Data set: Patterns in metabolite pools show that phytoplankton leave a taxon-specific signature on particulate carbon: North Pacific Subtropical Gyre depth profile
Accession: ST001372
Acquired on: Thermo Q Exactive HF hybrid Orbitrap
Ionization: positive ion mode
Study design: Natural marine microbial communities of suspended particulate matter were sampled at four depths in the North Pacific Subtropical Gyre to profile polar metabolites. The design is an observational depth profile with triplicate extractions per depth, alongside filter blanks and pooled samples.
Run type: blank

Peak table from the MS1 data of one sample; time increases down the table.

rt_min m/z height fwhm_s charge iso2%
2.32 159.065 7.6e4 14 - -
2.32 214.116 7.5e4 4 - -
2.32 223.118 6.2e4 5 - -
2.32 135.102 6.0e4 11 - -
2.32 132.102 5.8e4 5 - -
2.32 197.117 5.7e4 63 - -
2.32 156.102 5.4e4 5 - -
2.35 136.062 3.9e5 1 - -
2.35 200.038 1.4e5 1 - -
2.35 171.102 1.2e5 5 - -
2.35 173.081 7.6e4 3 - -
2.35 147.100 4.8e5 1 - -
2.36 197.123 7.0e4 3 - -
2.36 217.107 5.7e4 8 - -
2.36 166.136 1.7e5 4 - -
2.36 164.127 1.2e5 3 - -
2.36 164.101 5.8e4 4 - -
2.37 110.522 1.9e5 5 - -
2.37 181.128 1.1e5 4 - -
2.37 257.102 7.4e4 16 - -
2.39 151.092 5.2e4 32 - -
2.41 133.097 4.6e5 161 - -
2.41 347.168 6.2e4 4 - -
2.41 217.107 6.0e4 2 - -
2.42 382.171 5.4e4 14 - -
2.43 171.102 6.3e4 2 - -
2.46 173.081 5.8e4 6 - -
2.47 136.062 3.9e5 2 - -
2.47 183.989 1.3e5 72 - -
2.47 171.102 1.0e5 3 - -
2.47 91.059 9.9e4 158 - -
2.47 143.034 6.7e4 4 - -
2.47 159.102 5.6e4 26 - -
2.47 175.097 5.1e4 8 - -
2.49 433.030 2.6e5 60 - -
2.51 127.039 3.6e5 1 - -
2.51 126.055 1.9e5 1 - -
2.51 199.097 8.6e4 7 - -
2.51 223.118 7.5e4 3 - -
2.51 132.102 7.2e4 3 - -
2.51 158.118 5.8e4 15 - -
2.51 169.097 5.4e4 12 - -
2.52 110.522 2.1e5 14 - -
2.52 347.134 8.9e4 19 - -
2.53 433.532 8.7e4 64 - -
2.58 132.113 7.7e4 167 - -
2.58 171.102 6.9e4 3 - -
2.59 290.160 6.0e4 4 - -
2.60 394.171 9.4e4 15 - -
2.60 172.072 9.0e4 170 - -
2.61 136.062 4.9e5 1 - -
2.61 191.031 5.2e4 3 - -
2.62 167.549 1.3e5 4 - -
2.62 174.124 1.3e5 161 - -
2.62 215.090 5.9e5 17 - -
2.62 208.191 3.3e5 8 - -
2.62 215.087 3.0e5 13 - -
2.62 185.115 3.0e5 10 - -
2.62 259.148 3.0e5 18 1 -
2.62 180.160 2.1e5 8 - -
2.62 236.072 2.1e5 12 - -
2.62 94.066 1.9e5 84 - -
2.62 274.090 1.6e5 2 - -
2.62 339.069 1.6e5 21 - -
2.62 294.000 1.5e5 10 - -
2.62 208.575 1.4e5 9 - -
2.62 213.282 1.3e5 4 - -
2.62 214.902 1.2e5 3 - -
2.62 213.160 1.2e5 6 - -
2.62 282.076 1.2e5 3 - -
2.62 144.138 9.4e4 12 - -
2.62 184.540 8.9e4 6 - -
2.62 175.535 7.7e4 11 - -
2.62 298.159 7.7e4 5 - -
2.62 436.343 7.0e4 11 - -
2.62 319.054 6.6e4 7 - -
2.62 189.060 6.5e4 20 - -
2.62 303.138 6.5e4 4 - -
2.62 287.149 6.0e4 3 - -
2.62 354.033 5.2e4 3 - -
2.62 195.550 5.1e4 6 - -
2.63 187.127 6.3e5 5 1 -
2.63 199.181 5.9e5 5 1 -
2.63 113.060 4.9e5 8 - -
2.63 231.116 4.4e5 17 1 -
2.63 107.071 4.1e5 7 - -
2.63 198.185 4.1e5 7 1 15
2.63 228.232 2.6e5 5 - -
2.63 176.554 2.5e5 13 2 -
2.63 186.185 2.1e5 11 - -
2.63 278.027 2.0e5 13 - -
2.63 211.094 1.6e5 4 - -
2.63 234.170 1.1e5 4 - -
2.63 273.127 8.8e4 24 - -
2.63 189.112 8.6e4 5 - -
2.63 217.107 7.4e4 3 - -
2.63 399.347 6.6e4 9 - -
2.63 179.065 6.3e4 9 - -
2.63 150.027 5.6e4 18 - -
2.63 148.087 5.2e4 103 - -
2.63 359.134 2.1e5 14 - -
2.63 146.093 1.4e5 168 - -
2.63 448.351 9.9e4 140 - -
2.63 228.105 8.5e4 19 - -
2.63 147.065 5.5e4 4 - -
2.64 199.119 8.5e4 171 - -
2.64 274.122 5.8e4 14 - -
2.64 201.135 5.0e4 117 - -
2.64 195.138 4.9e4 166 - -
2.65 279.159 1.1e5 21 - -
2.65 173.081 5.8e4 8 - -
2.65 255.232 1.0e5 174 - -
2.65 217.180 5.2e4 21 - -
2.66 115.123 7.0e4 161 - -
2.66 197.104 3.5e5 154 - -
2.66 143.082 2.8e5 174 - -
2.66 163.072 2.1e5 158 - -
2.66 155.082 1.7e5 165 - -
2.66 132.077 1.2e5 172 - -
2.66 146.129 8.2e4 161 - -
2.66 122.045 6.1e4 148 - -
2.66 222.630 6.0e4 44 - -
2.66 157.061 5.8e4 117 - -
2.67 148.080 5.8e4 145 - -
2.68 183.989 8.5e4 2 - -
2.68 812.141 7.0e4 66 - -
2.68 339.165 6.1e4 13 - -
2.68 120.085 5.7e4 159 - -
2.68 111.541 5.2e4 25 - -
2.70 173.081 5.8e4 7 - -
2.70 384.223 2.0e5 11 - -
2.70 171.102 7.7e4 3 - -
2.71 177.087 9.0e4 136 - -
2.71 249.133 6.8e4 4 - -
2.71 281.160 5.9e5 4 1 -
2.71 145.061 3.1e5 162 - -
2.71 186.088 1.7e5 166 - -
2.71 174.088 1.3e5 171 - -
2.72 326.218 6.0e5 4 1 -
2.72 303.142 2.4e5 4 - -
2.72 141.085 7.9e4 195 - -
2.73 157.109 8.4e4 161 - -
2.73 217.107 6.3e4 10 - -
2.73 143.101 6.3e4 164 - -
2.73 219.174 5.0e4 23 - -
2.73 185.140 1.0e5 172 - -
2.74 156.113 1.1e5 181 - -
2.74 107.061 1.1e5 181 - -
2.74 175.072 9.3e4 151 - -
2.74 141.077 6.6e4 186 - -
2.75 184.108 9.8e4 172 - -
2.75 130.069 8.1e4 168 - -
2.75 185.104 7.8e4 144 - -
2.75 151.098 5.3e4 32 - -
2.76 171.102 7.5e4 3 - -
2.77 388.254 1.9e5 5 - -
2.77 200.103 5.1e4 120 - -
2.77 110.522 2.4e5 14 - -
2.77 214.902 7.0e4 9 - -
2.77 102.971 5.9e4 14 - -
2.78 216.096 2.4e5 10 - -
2.78 371.228 7.4e4 4 - -
2.78 416.286 5.5e4 4 - -
2.78 171.102 8.6e4 1 - -
2.79 188.103 1.5e5 163 - -
2.80 400.255 1.9e5 7 1 -
2.80 97.515 5.0e4 3 - -
2.81 372.223 3.6e5 7 - -
2.81 214.115 1.0e5 22 - -
2.81 141.047 5.3e5 1 - -
2.81 136.062 3.8e5 1 - -
2.81 171.088 6.2e4 163 - -
2.81 204.098 5.4e4 102 - -
2.81 173.081 5.2e4 3 - -
2.82 161.056 9.7e4 161 - -
2.82 149.056 7.3e4 151 - -
2.82 171.102 7.2e4 2 - -
2.83 173.081 5.0e4 2 - -
2.84 377.179 9.0e4 8 - -
2.84 373.226 6.1e4 7 - -
2.85 141.047 5.8e5 2 - -
2.85 136.062 5.5e5 2 - -
2.85 355.197 1.5e5 7 - -
2.86 313.128 1.3e5 6 - -
2.86 159.011 2.9e5 2 - -
2.86 127.039 2.3e5 2 - -
2.86 200.038 2.2e5 2 - -
2.86 183.989 1.1e5 15 - -
2.86 143.034 8.8e4 1 - -
2.86 120.981 7.4e4 3 - -
2.86 165.091 5.8e4 24 - -
2.86 173.080 5.7e4 3 - -
2.86 213.149 5.7e4 144 - -
2.87 181.086 5.0e4 64 - -
2.88 348.166 1.0e5 6 - -
2.88 255.087 5.3e4 5 - -
2.88 110.522 1.8e5 2 - -
2.88 150.040 5.1e4 109 - -
2.89 225.991 4.9e4 125 - -
2.89 118.062 4.9e4 60 - -
2.90 339.165 1.1e5 8 - -
2.90 99.014 5.6e4 6 - -
2.91 356.192 2.8e5 7 1 -
2.91 135.077 2.8e5 161 - -
2.91 384.223 2.3e5 7 1 -
2.91 361.147 8.9e4 10 - -
2.91 136.062 5.4e5 1 - -
2.91 171.102 8.9e4 8 - -
2.91 173.081 5.6e4 8 - -
2.92 202.083 5.2e4 112 - -
2.92 213.282 5.9e4 4 - -
2.93 133.061 3.5e5 174 - -
2.94 110.522 1.6e5 2 - -
2.96 326.181 1.1e5 4 - -
2.96 324.166 9.9e4 8 - -
2.96 310.186 9.5e4 5 - -
2.96 186.124 7.1e4 113 - -
2.96 338.181 6.2e4 4 - -
2.96 333.202 5.6e4 3 - -
2.96 329.121 5.3e4 11 - -
2.96 289.128 3.6e5 10 1 -
2.96 292.176 1.9e5 4 - -
2.96 245.102 5.4e4 9 - -
2.96 164.557 5.2e4 2 - -
2.96 432.245 4.9e4 8 - -
2.97 104.035 1.7e5 156 - -
2.97 359.134 1.5e5 22 - -
2.97 196.091 1.3e5 8 - -
2.97 282.155 1.3e5 4 - -
2.97 159.077 1.3e5 167 - -
2.97 143.045 7.7e4 176 - -
2.97 131.118 6.4e4 109 - -
2.98 189.135 7.8e4 134 - -
2.98 150.085 8.9e4 6 - -
2.98 118.098 8.0e4 150 - -
2.99 181.163 6.2e4 4 - -
2.99 252.117 5.5e4 3 - -
3.00 128.107 4.6e5 174 - -
3.00 200.038 2.5e5 1 - -
3.00 126.055 1.5e5 2 - -
3.00 143.034 9.6e4 2 - -
3.00 190.032 9.3e4 4 - -
3.00 171.102 8.7e4 6 - -
3.00 207.059 7.8e4 3 - -
3.00 140.071 7.3e4 6 - -
3.00 142.070 7.0e4 5 - -
3.00 173.081 6.0e4 4 - -
3.00 217.107 5.8e4 8 - -
3.00 175.097 5.4e4 4 - -
3.00 211.097 5.1e4 7 - -
3.00 132.102 4.9e4 3 - -
3.00 247.085 4.9e4 3 - -
3.00 251.149 8.0e4 4 - -
3.00 206.175 7.6e4 4 - -
3.00 263.058 5.2e4 4 - -
3.01 296.207 9.7e4 4 - -
3.01 268.176 8.8e4 4 - -
3.02 214.902 5.7e4 9 - -
3.02 213.282 5.1e4 4 - -
3.02 110.522 1.9e5 5 - -
3.03 106.050 3.0e5 167 - -
3.04 243.183 7.8e4 9 - -
3.06 100.064 1.0e5 40 - -
3.06 173.081 5.1e4 5 - -
3.07 136.062 6.3e5 1 - -
3.07 127.039 3.0e5 1 - -
3.08 216.096 1.6e5 5 - -
3.11 171.102 6.4e4 3 - -
3.12 99.014 5.0e4 9 - -
3.14 171.102 7.3e4 4 - -
3.15 161.092 9.6e4 161 - -
3.15 154.061 6.9e4 179 - -
3.15 104.090 6.1e4 147 - -
3.16 216.096 1.5e5 5 - -
3.16 294.192 1.4e5 1 - -
3.16 149.092 1.3e5 157 - -
3.16 92.035 1.2e5 173 - -
3.16 214.064 7.9e4 5 - -
3.16 165.091 5.6e4 30 - -
3.21 113.108 5.6e5 181 - -
3.22 249.134 3.3e5 1 - -
3.22 214.115 7.3e4 20 - -
3.22 159.102 6.0e4 16 - -
3.22 221.170 6.8e4 6 - -
3.24 127.087 5.9e5 173 - -
3.24 230.085 4.4e5 2 - -
3.24 195.088 4.3e5 254 - -
3.24 110.061 4.3e5 1 - -
3.24 125.071 3.8e5 173 - -
3.24 130.087 3.7e5 2 - -
3.24 123.056 3.5e5 10 - -
3.24 170.027 3.4e5 2 - -
3.24 129.103 3.3e5 174 - -
3.24 96.045 3.3e5 1 - -
3.24 266.160 2.5e5 1 - -
3.24 126.055 2.4e5 1 - -
3.24 159.011 2.1e5 1 - -
3.24 200.038 2.0e5 1 - -
3.24 143.034 1.4e5 1 - -
3.24 113.024 1.4e5 2 - -
3.24 112.040 9.8e4 3 - -
3.24 129.055 9.0e4 2 - -
3.24 158.081 8.4e4 1 - -
3.24 245.096 8.4e4 2 - -
3.24 124.076 8.0e4 1 - -
3.24 158.118 7.3e4 2 - -
3.24 223.118 7.3e4 2 - -
3.24 137.071 7.1e4 2 - -
3.24 175.097 6.5e4 6 - -
3.24 139.050 5.9e4 19 - -
3.24 153.055 5.5e4 11 - -
3.24 153.102 5.3e4 20 - -
3.24 169.097 5.2e4 22 - -
3.24 146.081 5.1e4 29 - -
3.24 240.181 1.3e5 2 - -
3.24 132.102 6.4e4 3 - -
3.24 120.056 5.7e4 170 - -
3.24 217.107 5.6e4 2 - -
3.25 214.064 6.0e4 3 - -
3.30 129.128 2.0e5 2 - -
3.30 193.110 1.2e5 5 - -
3.31 141.047 4.5e5 2 - -
3.31 136.062 4.3e5 2 - -
3.31 249.134 2.8e5 1 - -
3.31 180.102 6.3e4 2 - -
3.31 171.102 6.9e4 9 - -
3.32 210.113 2.8e5 5 1 -
3.33 313.128 1.6e5 8 - -
3.34 348.166 1.1e5 7 - -
3.34 183.124 1.8e5 181 - -
3.34 353.121 5.4e4 4 - -
3.35 125.091 1.1e5 198 - -
3.35 141.114 1.0e5 192 - -
3.35 214.065 6.0e4 6 - -
3.36 144.113 4.5e5 177 - -
3.36 130.134 1.7e5 177 - -
3.36 112.095 1.2e5 176 - -
3.36 206.140 6.8e4 72 - -
3.36 255.087 6.1e4 6 - -
3.37 433.532 5.3e4 22 - -
3.40 109.077 5.2e5 194 - -
3.40 139.098 3.8e5 198 - -
3.40 137.082 3.2e5 194 - -
3.40 169.145 2.1e5 172 - -
3.40 131.045 1.7e5 190 - -
3.41 163.039 3.5e5 9 - -
3.41 181.050 5.6e4 9 - -
3.42 114.103 9.5e4 162 - -
3.44 249.134 3.1e5 1 - -
3.44 200.038 1.6e5 2 - -
3.44 142.123 1.5e5 8 - -
3.44 216.097 1.3e5 15 - -
3.44 180.102 6.0e4 10 - -
3.48 152.118 2.0e5 186 - -
3.48 214.064 5.5e4 33 - -
3.48 148.087 5.1e4 59 - -
3.50 163.098 1.1e5 163 - -
3.50 154.134 9.8e4 176 - -
3.50 243.123 8.2e4 21 - -
3.50 178.109 5.5e4 160 - -
3.50 115.051 5.9e5 203 - -
3.50 231.117 5.1e5 1 - -
3.50 99.092 4.9e5 200 - -
3.50 127.039 4.6e5 1 - -
3.50 230.085 4.1e5 2 - -
3.50 167.129 3.8e5 175 - -
3.50 128.082 3.6e5 178 - -
3.50 130.098 3.1e5 188 - -
3.50 249.134 3.1e5 1 - -
3.50 110.061 2.8e5 2 - -
3.50 144.077 2.0e5 200 - -
3.50 126.055 2.0e5 1 - -
3.50 154.098 1.9e5 190 - -
3.50 102.075 1.8e5 194 - -
3.50 143.034 1.1e5 1 - -
3.50 132.102 9.2e4 1 - -
3.50 129.055 8.4e4 3 - -
3.50 175.097 8.0e4 5 - -
3.50 140.071 7.7e4 7 - -
3.50 171.102 7.3e4 14 - -
3.50 182.093 7.1e4 175 - -
3.50 146.081 6.4e4 5 - -
3.50 269.211 5.2e4 57 - -
3.50 137.071 5.2e4 16 - -
3.51 165.114 2.9e5 185 - -
3.51 127.106 1.7e5 198 - -
3.51 150.103 2.4e5 196 - -
3.51 151.098 8.1e4 76 - -
3.51 180.125 4.9e4 87 - -
3.53 214.115 5.7e4 12 - -
3.54 271.118 1.9e5 13 1 -
3.55 142.134 6.2e4 128 - -
3.55 181.109 1.6e5 196 - -
3.56 168.077 1.1e5 178 - -
3.58 139.982 9.2e4 212 - -
3.59 163.039 2.0e5 4 - -
3.59 273.167 1.2e5 8 - -
3.60 141.047 6.3e5 1 - -
3.60 251.186 2.9e5 9 1 -
3.60 138.066 2.8e5 207 - -
